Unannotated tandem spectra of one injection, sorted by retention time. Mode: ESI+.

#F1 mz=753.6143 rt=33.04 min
pic 86.0831 / 37
pic 124.9871 / 13
pic 184.0430 / 999
pic 184.9931 / 291
pic 186.0760 / 109
pic 570.5621 / 60
pic 572.5680 / 17

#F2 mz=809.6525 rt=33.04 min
pic 86.0751 / 68
pic 104.1310 / 12
pic 124.8951 / 18
pic 146.9350 / 77
pic 184.0290 / 999
pic 185.0370 / 131
pic 604.5891 / 54
pic 625.6390 / 25
pic 626.2540 / 21
pic 626.6641 / 253
pic 750.6290 / 182

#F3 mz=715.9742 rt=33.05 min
pic 356.9180 / 305
pic 357.7310 / 287
pic 384.7600 / 252
pic 385.7680 / 903
pic 400.7860 / 589
pic 426.8330 / 350
pic 427.8510 / 819
pic 469.8881 / 669
pic 483.8040 / 202
pic 484.7740 / 345
pic 511.8770 / 999
pic 515.9050 / 522
pic 543.9190 / 506
pic 564.8190 / 392
pic 579.7460 / 561
pic 580.1100 / 307
pic 593.0330 / 397
pic 606.9871 / 380

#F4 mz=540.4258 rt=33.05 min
pic 80.9640 / 42
pic 89.0190 / 82
pic 123.0570 / 165
pic 133.0860 / 125
pic 153.0891 / 46
pic 283.2831 / 128
pic 284.2700 / 79
pic 284.7840 / 37
pic 299.0000 / 48
pic 300.1020 / 64
pic 301.1011 / 69
pic 302.2251 / 105
pic 335.7251 / 81
pic 340.3091 / 999
pic 395.1800 / 46
pic 487.5141 / 69
pic 522.6720 / 53
pic 523.4750 / 62

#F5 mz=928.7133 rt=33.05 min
pic 80.9610 / 16
pic 83.0740 / 48
pic 85.0030 / 20
pic 86.0460 / 195
pic 95.1051 / 26
pic 97.1230 / 73
pic 104.1380 / 23
pic 111.0180 / 38
pic 121.0081 / 17
pic 146.9271 / 178
pic 184.0421 / 39
pic 644.6430 / 21
pic 723.3621 / 22
pic 723.7410 / 176
pic 745.6730 / 527
pic 746.3520 / 17
pic 869.7081 / 999
pic 870.4681 / 19

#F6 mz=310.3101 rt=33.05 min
pic 56.9230 / 303
pic 58.9430 / 497
pic 68.8891 / 166
pic 83.0940 / 118
pic 95.0370 / 100
pic 96.9861 / 216
pic 101.0800 / 999
pic 107.1170 / 119
pic 111.0640 / 169
pic 120.8870 / 100
pic 123.0410 / 128
pic 124.0511 / 97
pic 127.9750 / 97
pic 135.0620 / 234
pic 149.1091 / 155
pic 265.1220 / 110
pic 275.2360 / 120
pic 293.3030 / 138

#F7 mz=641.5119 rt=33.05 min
pic 82.9390 / 133
pic 121.0670 / 117
pic 122.8670 / 110
pic 151.1880 / 93
pic 165.0690 / 94
pic 264.0551 / 133
pic 339.3000 / 642
pic 340.1971 / 254
pic 341.2071 / 371
pic 342.2950 / 654
pic 529.3980 / 113
pic 533.5471 / 74
pic 585.2340 / 220
pic 585.7300 / 91
pic 597.4320 / 80
pic 603.7070 / 86
pic 606.6420 / 999
pic 623.6370 / 296

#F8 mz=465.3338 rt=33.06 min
pic 56.9341 / 254
pic 71.0570 / 253
pic 92.9921 / 247
pic 95.1090 / 240
pic 135.0550 / 270
pic 149.9660 / 267
pic 167.0890 / 264
pic 203.2161 / 226
pic 250.9520 / 305
pic 327.9940 / 267
pic 344.1741 / 354
pic 359.9140 / 403
pic 361.0260 / 954
pic 361.9610 / 999
pic 405.2520 / 275
pic 426.2461 / 405
pic 431.9321 / 483
pic 448.1301 / 277

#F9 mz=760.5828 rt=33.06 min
pic 86.1100 / 46
pic 124.9290 / 12
pic 184.1021 / 999
pic 185.0720 / 248
pic 186.0340 / 104

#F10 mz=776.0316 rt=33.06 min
pic 384.7900 / 539
pic 399.7640 / 166
pic 400.7880 / 220
pic 426.8620 / 660
pic 441.9050 / 266
pic 468.8070 / 749
pic 483.8200 / 389
pic 484.8570 / 170
pic 510.9540 / 999
pic 514.8041 / 588
pic 526.8890 / 271
pic 542.8771 / 577
pic 552.9191 / 232
pic 564.8790 / 148
pic 578.8910 / 715
pic 592.0040 / 435
pic 606.0990 / 525
pic 716.0380 / 766

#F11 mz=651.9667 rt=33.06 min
pic 265.1310 / 136
pic 266.1750 / 71
pic 355.8210 / 216
pic 383.6811 / 460
pic 398.7860 / 148
pic 399.6551 / 104
pic 425.6740 / 251
pic 426.0511 / 187
pic 440.6810 / 137
pic 467.8510 / 398
pic 483.0590 / 116
pic 509.9570 / 600
pic 514.1280 / 72
pic 524.7180 / 170
pic 525.0781 / 224
pic 541.9480 / 69
pic 552.0521 / 999
pic 583.9990 / 321

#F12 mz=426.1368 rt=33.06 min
pic 69.0700 / 57
pic 71.0730 / 59
pic 84.0000 / 61
pic 101.0670 / 158
pic 110.0941 / 35
pic 111.0371 / 56
pic 210.1670 / 34
pic 227.1230 / 43
pic 228.9560 / 495
pic 231.0871 / 47
pic 270.8870 / 224
pic 271.2180 / 92
pic 349.0630 / 82
pic 354.7040 / 74
pic 355.7320 / 999
pic 370.0730 / 49
pic 383.8150 / 284
pic 409.2680 / 40

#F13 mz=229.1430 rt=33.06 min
pic 54.9150 / 267
pic 56.9670 / 136
pic 69.0320 / 312
pic 70.9941 / 96
pic 83.0920 / 149
pic 88.0160 / 243
pic 95.0011 / 182
pic 97.0111 / 86
pic 99.1371 / 70
pic 100.0390 / 769
pic 105.0790 / 83
pic 109.0170 / 136
pic 114.0851 / 177
pic 115.1370 / 131
pic 123.1150 / 72
pic 151.1241 / 141
pic 187.1410 / 69
pic 229.1420 / 999

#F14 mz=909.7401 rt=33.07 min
pic 86.0880 / 54
pic 104.1150 / 24
pic 184.1111 / 999
pic 185.0430 / 331
pic 186.0640 / 200
pic 187.0180 / 13
pic 205.9020 / 11
pic 206.2191 / 12
pic 282.9210 / 14
pic 288.8161 / 12
pic 305.9290 / 64
pic 306.8141 / 18
pic 624.3550 / 12
pic 636.1410 / 10
pic 760.2100 / 13
pic 764.6541 / 12
pic 765.6900 / 16

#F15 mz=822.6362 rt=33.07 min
pic 81.0750 / 14
pic 86.0730 / 132
pic 125.0370 / 25
pic 147.0050 / 60
pic 184.0090 / 999
pic 185.0770 / 153
pic 264.2111 / 17
pic 265.3100 / 13
pic 340.3371 / 25
pic 527.0891 / 13
pic 576.2621 / 14
pic 600.5670 / 23
pic 618.5131 / 20
pic 618.8460 / 16
pic 640.6490 / 979
pic 641.3810 / 74
pic 764.6021 / 732
pic 765.2910 / 18

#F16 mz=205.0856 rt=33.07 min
pic 56.9580 / 440
pic 57.9771 / 210
pic 88.0071 / 214
pic 108.0520 / 235
pic 114.9770 / 272
pic 119.1400 / 213
pic 121.9920 / 360
pic 124.0831 / 244
pic 134.0590 / 198
pic 135.0090 / 256
pic 136.0621 / 363
pic 145.9981 / 275
pic 149.0750 / 622
pic 150.0550 / 999
pic 159.9430 / 410
pic 163.9711 / 299
pic 164.8390 / 392
pic 177.9760 / 338

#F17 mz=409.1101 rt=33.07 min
pic 56.9750 / 38
pic 59.0081 / 24
pic 71.0300 / 55
pic 80.8740 / 23
pic 83.0691 / 27
pic 95.0490 / 28
pic 97.0641 / 28
pic 111.0390 / 25
pic 123.1041 / 40
pic 228.9400 / 999
pic 229.9181 / 27
pic 246.8381 / 27
pic 271.0180 / 758
pic 333.0171 / 23
pic 349.0051 / 30
pic 353.0851 / 27
pic 354.6761 / 23
pic 391.1950 / 45

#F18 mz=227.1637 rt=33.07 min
pic 56.9300 / 130
pic 68.9441 / 85
pic 71.0521 / 62
pic 72.9990 / 390
pic 81.0810 / 41
pic 83.0370 / 999
pic 85.0370 / 39
pic 93.0460 / 37
pic 97.0471 / 70
pic 100.0700 / 140
pic 107.0240 / 84
pic 109.1040 / 65
pic 111.0820 / 41
pic 121.1070 / 101
pic 122.9910 / 76
pic 153.0181 / 42
pic 185.0991 / 34
pic 209.1160 / 88

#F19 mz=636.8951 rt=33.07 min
pic 83.0890 / 79
pic 97.0460 / 109
pic 264.2180 / 160
pic 266.2550 / 86
pic 339.3020 / 999
pic 341.1591 / 116
pic 354.3761 / 69
pic 359.8981 / 78
pic 402.7770 / 133
pic 444.7000 / 81
pic 472.9940 / 136
pic 486.8820 / 76
pic 513.7800 / 72
pic 514.7380 / 92
pic 515.1350 / 67
pic 540.9310 / 186
pic 603.6380 / 599
pic 620.7111 / 393

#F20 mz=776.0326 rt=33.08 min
pic 184.1230 / 470
pic 223.0101 / 254
pic 426.7341 / 274
pic 427.7200 / 999
pic 442.7480 / 338
pic 468.8401 / 297
pic 469.8751 / 808
pic 510.9061 / 398
pic 511.7510 / 717
pic 512.0811 / 820
pic 515.8570 / 859
pic 527.8470 / 318
pic 542.9550 / 323
pic 543.8491 / 843
pic 554.0081 / 256
pic 579.9720 / 914
pic 606.9690 / 568
pic 717.0400 / 605

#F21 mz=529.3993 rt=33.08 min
pic 85.9800 / 40
pic 102.0820 / 69
pic 104.0841 / 708
pic 184.0710 / 999
pic 258.1820 / 29
pic 346.4281 / 22
pic 511.4431 / 192

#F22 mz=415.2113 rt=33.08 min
pic 71.0570 / 19
pic 73.0490 / 34
pic 74.0690 / 29
pic 85.1070 / 51
pic 91.0120 / 35
pic 99.0400 / 27
pic 101.1150 / 17
pic 110.9370 / 45
pic 119.0770 / 999
pic 120.0640 / 680
pic 123.1450 / 24
pic 129.0181 / 35
pic 135.0831 / 26
pic 215.9990 / 29
pic 255.0801 / 38
pic 310.3330 / 33
pic 345.8350 / 54
pic 398.2770 / 21

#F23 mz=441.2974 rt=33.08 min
pic 54.9801 / 32
pic 69.1030 / 36
pic 81.0540 / 42
pic 83.0750 / 46
pic 95.0941 / 51
pic 97.0201 / 34
pic 99.0480 / 999
pic 109.0891 / 54
pic 110.9091 / 68
pic 121.0611 / 36
pic 158.9091 / 129
pic 181.0380 / 82
pic 265.2180 / 45
pic 314.9840 / 47
pic 352.0700 / 316
pic 381.2920 / 112
pic 385.1470 / 124
pic 441.3000 / 926

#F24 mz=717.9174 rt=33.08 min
pic 183.9870 / 999
pic 358.7070 / 246
pic 385.8700 / 214
pic 386.6521 / 549
pic 401.8230 / 206
pic 428.8500 / 498
pic 442.7711 / 218
pic 470.8130 / 509
pic 495.9500 / 190
pic 512.7890 / 378
pic 513.1041 / 286
pic 516.7791 / 277
pic 523.9500 / 421
pic 544.8710 / 291
pic 566.8651 / 252
pic 580.8831 / 408
pic 593.8480 / 411
pic 607.9171 / 403

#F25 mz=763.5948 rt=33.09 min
pic 86.0810 / 35
pic 87.0550 / 19
pic 184.0011 / 999
pic 184.9960 / 322
pic 186.0211 / 202
pic 286.2810 / 54
pic 639.5281 / 25
pic 745.8621 / 16
pic 746.4380 / 17

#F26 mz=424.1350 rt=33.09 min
pic 57.0691 / 43
pic 71.0891 / 61
pic 89.1250 / 101
pic 99.0080 / 999
pic 101.8910 / 32
pic 109.1320 / 41
pic 133.0840 / 100
pic 135.0590 / 48
pic 239.1060 / 35
pic 300.2001 / 45
pic 352.1481 / 85
pic 353.9420 / 88
pic 357.0890 / 31
pic 366.3451 / 36
pic 368.0290 / 33
pic 381.7071 / 132
pic 388.3300 / 100
pic 407.4080 / 48

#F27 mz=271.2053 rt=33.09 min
pic 54.9840 / 486
pic 57.0130 / 777
pic 69.0301 / 454
pic 71.0030 / 502
pic 81.0380 / 388
pic 83.0561 / 296
pic 88.1131 / 367
pic 95.0610 / 462
pic 121.1591 / 330
pic 135.0410 / 301
pic 142.0690 / 999
pic 147.0280 / 553
pic 159.1530 / 333
pic 187.1541 / 319
pic 197.0580 / 310
pic 211.0671 / 355
pic 229.0730 / 714
pic 253.1211 / 514

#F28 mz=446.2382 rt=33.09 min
pic 56.9941 / 126
pic 71.0190 / 229
pic 72.9700 / 126
pic 85.1100 / 210
pic 91.0230 / 102
pic 99.0510 / 95
pic 148.9471 / 999
pic 167.0390 / 181
pic 169.0650 / 31
pic 223.0970 / 29
pic 224.9990 / 49
pic 326.8800 / 35
pic 342.9200 / 28
pic 343.2570 / 32
pic 344.8231 / 36
pic 358.9350 / 89
pic 359.9730 / 57
pic 360.9360 / 396

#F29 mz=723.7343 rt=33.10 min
pic 68.9380 / 77
pic 97.0470 / 90
pic 102.0950 / 191
pic 146.8700 / 347
pic 184.1340 / 76
pic 264.2220 / 999
pic 265.2551 / 62
pic 282.2880 / 112
pic 340.1350 / 82
pic 540.6210 / 131
pic 577.5540 / 175
pic 586.6411 / 63
pic 599.4901 / 308
pic 604.6210 / 435
pic 611.2100 / 69
pic 611.5810 / 309
pic 664.5541 / 109
pic 667.5600 / 696

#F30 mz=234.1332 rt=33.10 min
pic 54.9520 / 125
pic 56.9900 / 97
pic 70.9730 / 57
pic 83.0351 / 149
pic 84.9981 / 63
pic 89.0500 / 51
pic 99.0360 / 63
pic 101.0851 / 121
pic 111.0390 / 504
pic 121.9710 / 44
pic 129.0461 / 163
pic 146.9800 / 54
pic 155.0600 / 614
pic 173.0480 / 887
pic 198.9400 / 50
pic 206.0930 / 43
pic 216.2000 / 72
pic 217.1310 / 999

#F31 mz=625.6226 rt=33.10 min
pic 225.1000 / 120
pic 236.1460 / 103
pic 237.2970 / 275
pic 238.2850 / 107
pic 239.0500 / 107
pic 251.1680 / 88
pic 252.2330 / 106
pic 264.2640 / 582
pic 264.8751 / 91
pic 265.3220 / 999
pic 266.2501 / 702
pic 267.3040 / 231
pic 282.3231 / 109
pic 283.2740 / 183
pic 284.2640 / 136
pic 339.2610 / 77
pic 589.7470 / 84
pic 607.6490 / 397

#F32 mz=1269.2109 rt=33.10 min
pic 644.2850 / 13
pic 644.6700 / 330
pic 645.0500 / 31
pic 645.6360 / 999
pic 646.6541 / 877
pic 647.5891 / 337
pic 648.1641 / 12

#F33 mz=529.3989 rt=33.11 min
pic 86.0640 / 65
pic 100.0651 / 26
pic 102.0861 / 96
pic 103.1021 / 60
pic 104.1050 / 680
pic 105.0600 / 272
pic 122.9321 / 36
pic 127.0751 / 49
pic 184.0340 / 999
pic 185.1320 / 253
pic 278.1730 / 30
pic 283.2520 / 26
pic 341.2401 / 50
pic 347.2570 / 35
pic 369.2201 / 248
pic 471.2131 / 28
pic 495.4850 / 70
pic 512.4791 / 213

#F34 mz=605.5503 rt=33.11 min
pic 95.0730 / 15
pic 236.2701 / 188
pic 237.2471 / 139
pic 250.2610 / 31
pic 253.3150 / 81
pic 255.3040 / 22
pic 264.2660 / 999
pic 265.2400 / 864
pic 282.3100 / 153
pic 283.2390 / 125
pic 299.2791 / 33
pic 341.3680 / 26
pic 346.3410 / 37
pic 570.5991 / 25
pic 575.6110 / 34
pic 587.6490 / 66

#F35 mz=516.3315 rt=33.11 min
pic 56.9270 / 46
pic 85.0560 / 104
pic 88.0760 / 107
pic 89.0021 / 51
pic 102.1060 / 999
pic 119.0860 / 354
pic 127.1610 / 65
pic 133.0531 / 65
pic 200.9340 / 59
pic 327.3381 / 154
pic 355.0750 / 136
pic 355.4240 / 164
pic 358.3770 / 66
pic 404.1320 / 53
pic 414.4660 / 47
pic 415.3120 / 95
pic 463.1220 / 60
pic 498.5340 / 148

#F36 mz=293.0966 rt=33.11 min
pic 56.9610 / 104
pic 58.9960 / 105
pic 80.9850 / 129
pic 95.0830 / 82
pic 101.0120 / 999
pic 106.9170 / 70
pic 121.0870 / 88
pic 122.9940 / 847
pic 149.0030 / 255
pic 177.0641 / 84
pic 181.0701 / 57
pic 190.9441 / 51
pic 193.0761 / 95
pic 197.0311 / 128
pic 233.1530 / 84
pic 236.8910 / 72
pic 251.1751 / 70
pic 275.1281 / 94

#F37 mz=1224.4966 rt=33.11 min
pic 252.2631 / 388
pic 356.8851 / 625
pic 421.0050 / 345
pic 469.4101 / 371
pic 538.7980 / 722
pic 546.1040 / 463
pic 604.6140 / 800
pic 619.0340 / 472
pic 620.7830 / 899
pic 627.3851 / 449
pic 720.1310 / 411
pic 728.1980 / 426
pic 730.2570 / 999
pic 936.4130 / 562
pic 950.2990 / 527
pic 962.5731 / 369
pic 964.3611 / 395
pic 992.3060 / 497

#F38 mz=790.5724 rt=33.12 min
pic 86.0770 / 54
pic 125.0680 / 13
pic 184.0660 / 999
pic 185.1010 / 215
pic 185.9980 / 80
pic 607.4600 / 33
pic 731.6000 / 68

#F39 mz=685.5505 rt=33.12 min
pic 81.0880 / 53
pic 123.0810 / 46
pic 184.1031 / 51
pic 222.0791 / 38
pic 225.0881 / 73
pic 239.2020 / 48
pic 272.2780 / 50
pic 298.9671 / 61
pic 307.0601 / 42
pic 355.9550 / 40
pic 356.4120 / 36
pic 359.1320 / 98
pic 363.0600 / 107
pic 363.3660 / 93
pic 430.1420 / 47
pic 570.6440 / 999
pic 629.4261 / 39
pic 667.6530 / 38

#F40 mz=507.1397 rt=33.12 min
pic 104.0890 / 479
pic 123.0590 / 999
pic 124.0110 / 342
pic 183.8850 / 196
pic 243.7911 / 104
pic 260.1320 / 121
pic 322.9290 / 119
pic 354.0180 / 131
pic 412.2120 / 159
pic 418.2650 / 90
pic 423.7050 / 152
pic 424.0130 / 127
pic 446.1100 / 93
pic 448.3521 / 128
pic 465.7450 / 189
pic 473.4120 / 111
pic 481.8571 / 99
pic 490.2500 / 112

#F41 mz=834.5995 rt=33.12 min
pic 86.0940 / 58
pic 124.9250 / 18
pic 146.9350 / 36
pic 184.0791 / 999
pic 185.1640 / 11
pic 314.2630 / 33
pic 629.5650 / 16
pic 650.5900 / 12
pic 651.5860 / 148
pic 774.3090 / 19
pic 775.6191 / 81

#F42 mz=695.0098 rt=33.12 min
pic 74.0850 / 315
pic 264.2430 / 300
pic 357.9340 / 178
pic 386.0600 / 146
pic 399.7131 / 80
pic 427.7580 / 279
pic 441.7870 / 80
pic 468.8490 / 109
pic 469.9020 / 483
pic 484.9070 / 188
pic 510.9160 / 81
pic 511.9340 / 573
pic 516.0130 / 79
pic 526.8550 / 333
pic 554.0370 / 999
pic 558.9410 / 170
pic 585.9780 / 217
pic 586.6591 / 78

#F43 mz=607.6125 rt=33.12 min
pic 236.2870 / 49
pic 237.2211 / 120
pic 238.2070 / 82
pic 253.2610 / 112
pic 264.9001 / 44
pic 265.2910 / 836
pic 266.2540 / 666
pic 267.2750 / 204
pic 282.3370 / 56
pic 283.2300 / 125
pic 284.2570 / 131
pic 383.0661 / 80
pic 439.2680 / 247
pic 495.2881 / 999
pic 551.2930 / 470
pic 572.5540 / 58
pic 589.6210 / 147
pic 607.6080 / 479

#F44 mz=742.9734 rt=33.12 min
pic 184.0800 / 535
pic 399.8340 / 104
pic 411.7420 / 602
pic 425.7000 / 145
pic 426.9270 / 244
pic 453.6880 / 359
pic 454.1211 / 108
pic 468.8550 / 395
pic 482.8390 / 123
pic 495.9150 / 492
pic 509.7031 / 116
pic 510.6570 / 331
pic 511.0190 / 373
pic 525.0060 / 123
pic 538.0260 / 999
pic 577.6631 / 96
pic 578.0630 / 198
pic 619.8930 / 863

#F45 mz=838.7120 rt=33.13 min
pic 70.9710 / 16
pic 86.1000 / 118
pic 124.9870 / 21
pic 146.9790 / 59
pic 184.0540 / 774
pic 185.1271 / 40
pic 186.0311 / 17
pic 264.2581 / 67
pic 597.6290 / 14
pic 615.7170 / 14
pic 633.6210 / 21
pic 654.6780 / 143
pic 655.6830 / 999
pic 656.3530 / 38
pic 778.6500 / 65
pic 779.6281 / 660
pic 780.1830 / 26
pic 780.6940 / 25

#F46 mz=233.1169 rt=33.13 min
pic 56.9740 / 999
pic 58.9340 / 193
pic 81.1091 / 133
pic 95.0430 / 316
pic 105.0240 / 146
pic 107.1160 / 141
pic 120.9570 / 201
pic 131.1631 / 132
pic 145.1070 / 153
pic 149.0610 / 254
pic 163.0180 / 278
pic 172.8571 / 119
pic 174.9931 / 121
pic 177.0791 / 571
pic 177.9900 / 447
pic 191.0071 / 281
pic 215.0111 / 285
pic 217.1130 / 174

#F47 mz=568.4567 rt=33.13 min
pic 80.9610 / 33
pic 83.0990 / 34
pic 93.0510 / 44
pic 95.1030 / 60
pic 111.0550 / 35
pic 113.0401 / 39
pic 123.1240 / 242
pic 164.9750 / 38
pic 184.1311 / 41
pic 284.2320 / 63
pic 311.0810 / 57
pic 328.1640 / 52
pic 368.0920 / 96
pic 368.4060 / 999
pic 461.5090 / 46
pic 514.4800 / 32
pic 533.2580 / 52
pic 550.6820 / 166

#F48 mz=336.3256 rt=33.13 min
pic 80.9881 / 332
pic 83.0870 / 709
pic 85.1000 / 377
pic 89.0470 / 277
pic 97.0430 / 470
pic 100.0830 / 292
pic 107.1411 / 205
pic 121.0590 / 494
pic 135.0920 / 196
pic 149.0801 / 999
pic 149.9270 / 339
pic 151.1100 / 332
pic 153.0760 / 246
pic 190.9180 / 197
pic 245.0140 / 358
pic 301.2700 / 307
pic 318.1780 / 294
pic 319.2470 / 796

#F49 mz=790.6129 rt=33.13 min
pic 86.0760 / 51
pic 184.1131 / 747
pic 185.0521 / 319
pic 186.0681 / 145
pic 313.9830 / 31
pic 314.3191 / 999
pic 314.7551 / 33
pic 343.1430 / 27
pic 535.7510 / 29
pic 608.3041 / 81
pic 608.7980 / 35
pic 650.5660 / 52
pic 681.1581 / 40
pic 685.5411 / 33
pic 731.7621 / 38
pic 732.4681 / 148
pic 773.6240 / 35
pic 774.3860 / 195

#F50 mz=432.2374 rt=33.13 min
pic 56.9680 / 346
pic 85.0571 / 547
pic 95.0980 / 129
pic 98.9991 / 686
pic 108.9850 / 92
pic 119.0370 / 999
pic 120.0791 / 540
pic 123.0060 / 115
pic 135.1490 / 191
pic 136.1161 / 289
pic 141.0830 / 175
pic 149.0030 / 446
pic 167.0501 / 172
pic 167.9500 / 85
pic 169.1110 / 104
pic 210.8990 / 94
pic 318.8060 / 102
pic 415.4530 / 184

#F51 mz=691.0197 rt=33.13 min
pic 373.0181 / 197
pic 394.8730 / 196
pic 395.7360 / 303
pic 424.9260 / 204
pic 427.3560 / 176
pic 465.8121 / 516
pic 466.6580 / 177
pic 480.1850 / 251
pic 480.9810 / 387
pic 507.6930 / 208
pic 508.0910 / 594
pic 522.9490 / 183
pic 549.9390 / 836
pic 554.7890 / 199
pic 581.7141 / 200
pic 582.0800 / 999
pic 623.4030 / 240
pic 645.7350 / 171

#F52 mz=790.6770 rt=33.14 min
pic 86.1230 / 67
pic 86.9580 / 15
pic 125.0421 / 13
pic 146.8421 / 23
pic 184.0540 / 999
pic 185.0750 / 305
pic 186.0760 / 125
pic 187.0640 / 13
pic 262.1380 / 11
pic 341.3990 / 11
pic 607.5040 / 43
pic 731.4891 / 50

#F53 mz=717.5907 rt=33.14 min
pic 184.1040 / 999
pic 356.7400 / 100
pic 358.8550 / 113
pic 386.6540 / 372
pic 428.8100 / 602
pic 443.7961 / 118
pic 470.7420 / 338
pic 471.2361 / 127
pic 485.7870 / 177
pic 512.9510 / 574
pic 516.8490 / 260
pic 523.7051 / 101
pic 545.0240 / 179
pic 566.9250 / 174
pic 580.8760 / 375
pic 593.8860 / 131
pic 607.8691 / 155
pic 608.2001 / 188

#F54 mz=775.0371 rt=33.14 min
pic 183.9841 / 253
pic 239.1270 / 201
pic 315.3640 / 999
pic 355.7631 / 215
pic 383.7790 / 364
pic 425.8560 / 413
pic 467.8741 / 504
pic 482.8590 / 334
pic 509.9510 / 656
pic 513.8110 / 467
pic 525.9971 / 159
pic 541.9290 / 535
pic 577.9490 / 441
pic 590.8280 / 203
pic 605.0370 / 436
pic 615.6790 / 341
pic 633.6910 / 321
pic 714.9431 / 417

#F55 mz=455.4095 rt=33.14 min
pic 57.0170 / 111
pic 69.0241 / 90
pic 71.0780 / 102
pic 84.9871 / 55
pic 92.9850 / 58
pic 111.0941 / 121
pic 125.0400 / 63
pic 148.9810 / 103
pic 167.1810 / 198
pic 175.1161 / 72
pic 185.1531 / 61
pic 186.8780 / 73
pic 192.8600 / 74
pic 213.1370 / 189
pic 231.0970 / 999
pic 353.1291 / 60
pic 358.0521 / 129
pic 371.7900 / 62

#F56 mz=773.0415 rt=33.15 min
pic 149.0790 / 372
pic 167.0811 / 367
pic 221.1611 / 960
pic 222.0871 / 276
pic 225.0550 / 756
pic 226.0770 / 304
pic 239.0460 / 999
pic 239.9160 / 249
pic 295.1640 / 436
pic 296.0191 / 345
pic 299.0421 / 620
pic 300.0681 / 288
pic 369.1071 / 270
pic 370.0120 / 345
pic 423.7901 / 201
pic 465.9510 / 295
pic 507.9261 / 403
pic 539.8680 / 210

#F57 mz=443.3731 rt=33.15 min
pic 71.0160 / 48
pic 73.0131 / 134
pic 111.0991 / 43
pic 149.0340 / 314
pic 166.9971 / 166
pic 183.1291 / 40
pic 185.1030 / 45
pic 201.1560 / 42
pic 203.1740 / 144
pic 221.0760 / 739
pic 238.1970 / 67
pic 239.0531 / 999
pic 281.0330 / 51
pic 284.9680 / 136
pic 299.0230 / 246
pic 355.1330 / 155
pic 357.7610 / 57
pic 425.2890 / 62

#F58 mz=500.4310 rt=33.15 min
pic 73.9520 / 999
pic 74.9990 / 84
pic 99.0261 / 51
pic 102.0700 / 138
pic 109.1140 / 55
pic 123.0181 / 96
pic 132.9660 / 45
pic 159.0510 / 204
pic 201.8411 / 81
pic 203.0230 / 161
pic 265.1801 / 63
pic 284.8390 / 65
pic 334.9890 / 74
pic 341.0311 / 115
pic 378.9850 / 73
pic 381.1841 / 66
pic 444.9900 / 128
pic 445.4470 / 292

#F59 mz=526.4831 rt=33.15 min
pic 84.9811 / 222
pic 85.9770 / 263
pic 88.9840 / 628
pic 102.0850 / 667
pic 125.0711 / 225
pic 132.9900 / 999
pic 184.1400 / 516
pic 185.0181 / 228
pic 186.1091 / 274
pic 326.1641 / 239
pic 327.2991 / 231
pic 334.7621 / 223
pic 354.7990 / 220
pic 356.6870 / 226
pic 372.7851 / 207
pic 376.1240 / 253
pic 467.1650 / 234
pic 509.3281 / 448

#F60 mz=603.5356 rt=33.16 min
pic 67.0230 / 619
pic 69.0550 / 406
pic 71.0351 / 292
pic 80.9850 / 738
pic 83.0670 / 383
pic 95.0560 / 999
pic 97.1190 / 417
pic 106.9490 / 256
pic 109.1020 / 471
pic 121.0250 / 396
pic 123.0461 / 260
pic 135.0730 / 305
pic 136.9880 / 252
pic 149.0921 / 226
pic 263.2780 / 405
pic 265.1841 / 295
pic 497.6820 / 229
pic 512.9821 / 188

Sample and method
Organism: Homo sapiens
Mass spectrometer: Orbitrap Eclipse
Study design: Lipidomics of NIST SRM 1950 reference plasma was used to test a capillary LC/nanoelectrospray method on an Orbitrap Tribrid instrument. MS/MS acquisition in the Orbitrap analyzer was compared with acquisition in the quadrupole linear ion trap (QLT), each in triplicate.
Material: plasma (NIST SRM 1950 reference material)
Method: MS/MS in quadrupole linear ion trap
Project: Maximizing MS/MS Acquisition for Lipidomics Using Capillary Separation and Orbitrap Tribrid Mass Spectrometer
